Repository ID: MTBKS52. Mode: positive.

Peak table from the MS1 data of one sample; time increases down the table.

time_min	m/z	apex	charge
17.72	678.695	5.1e1	-
17.72	540.562	5.0e1	-
17.72	621.614	4.6e1	-
17.72	568.593	4.4e1	-
17.72	603.570	4.4e1	-
17.72	512.522	3.1e1	-
17.72	129.996	3.1e1	-
17.72	693.705	2.0e1	-
17.72	766.737	1.8e1	-
17.72	729.684	1.7e1	-
17.72	582.599	6.1e1	-
17.72	676.685	5.2e1	-
17.72	645.613	3.6e1	-
17.72	642.593	3.2e1	-
17.72	326.886	2.3e1	-
17.72	701.650	2.3e1	-
17.72	600.533	2.2e1	-
17.72	559.508	2.1e1	-
17.72	738.712	1.9e1	-
17.73	648.657	5.9e1	-
17.73	610.628	5.8e1	-
17.73	602.566	4.4e1	-
17.73	672.657	3.9e1	-
17.73	561.516	3.7e1	-
17.73	129.992	3.2e1	-
17.73	671.633	2.6e1	-
17.73	519.486	2.0e1	-
17.73	157.089	1.2e1	-
17.74	662.657	6.1e1	-
17.74	576.548	5.5e1	-
17.74	602.577	5.0e1	-
17.74	550.547	4.8e1	-
17.74	591.575	3.8e1	-
17.74	716.688	3.3e1	-
17.74	520.489	2.8e1	-
17.74	498.501	2.8e1	-
17.74	569.590	2.1e1	-
17.74	494.463	1.6e1	-
17.75	607.609	5.1e1	-
17.75	675.640	3.8e1	-
17.75	702.678	3.8e1	-
17.75	589.549	3.8e1	-
17.75	573.523	3.1e1	-
17.75	547.520	3.1e1	-
17.75	605.914	1.9e1	-
17.75	555.465	1.5e1	-
17.76	578.577	5.9e1	-
17.76	674.659	5.2e1	-
17.76	633.613	5.1e1	-
17.76	658.629	4.7e1	-
17.76	686.649	3.8e1	-
17.76	647.624	3.8e1	-
17.76	575.555	3.1e1	-
17.76	614.569	2.8e1	-
17.76	555.580	2.0e1	-
17.76	483.476	1.2e1	-
17.77	564.560	5.7e1	-
17.77	604.592	5.4e1	-
17.77	538.539	5.1e1	-
17.77	605.587	4.6e1	-
17.77	659.623	4.4e1	-
17.77	696.667	3.0e1	-
17.78	526.535	4.2e1	-
17.78	524.518	4.2e1	-
17.78	531.451	3.0e1	-
17.78	597.616	2.7e1	-
17.78	713.662	2.2e1	-
17.78	543.468	1.1e1	-
17.78	640.663	2.8e1	-
17.79	669.618	2.1e1	-
17.81	679.702	3.1e1	-
17.82	117.966	5.2e1	-
17.82	467.281	2.9e1	-
17.83	103.511	4.3e1	-
17.83	249.887	3.7e1	-
17.83	287.896	3.8e1	-
17.84	137.975	4.3e1	-
17.85	271.902	4.0e1	-
17.85	125.968	2.5e1	-
17.85	127.974	1.6e1	-
17.86	358.818	4.5e1	-
17.86	117.969	1.3e1	-
17.86	139.471	1.2e1	-
17.86	130.014	1.0e1	-
17.87	112.966	4.9e1	-
17.87	341.822	4.4e1	-
17.87	446.732	2.3e1	-
17.88	259.901	5.2e1	-
17.88	313.833	4.2e1	-
17.88	125.971	3.6e1	-
17.88	166.988	1.9e1	-
17.88	360.803	1.5e1	-
17.88	196.004	1.5e1	-
17.88	143.927	1.1e1	-
17.89	133.934	5.8e1	-
17.89	294.873	2.8e1	-
17.89	398.765	1.8e1	-
17.89	102.096	1.7e1	-
17.91	169.983	5.6e1	-
17.91	199.987	3.4e1	-
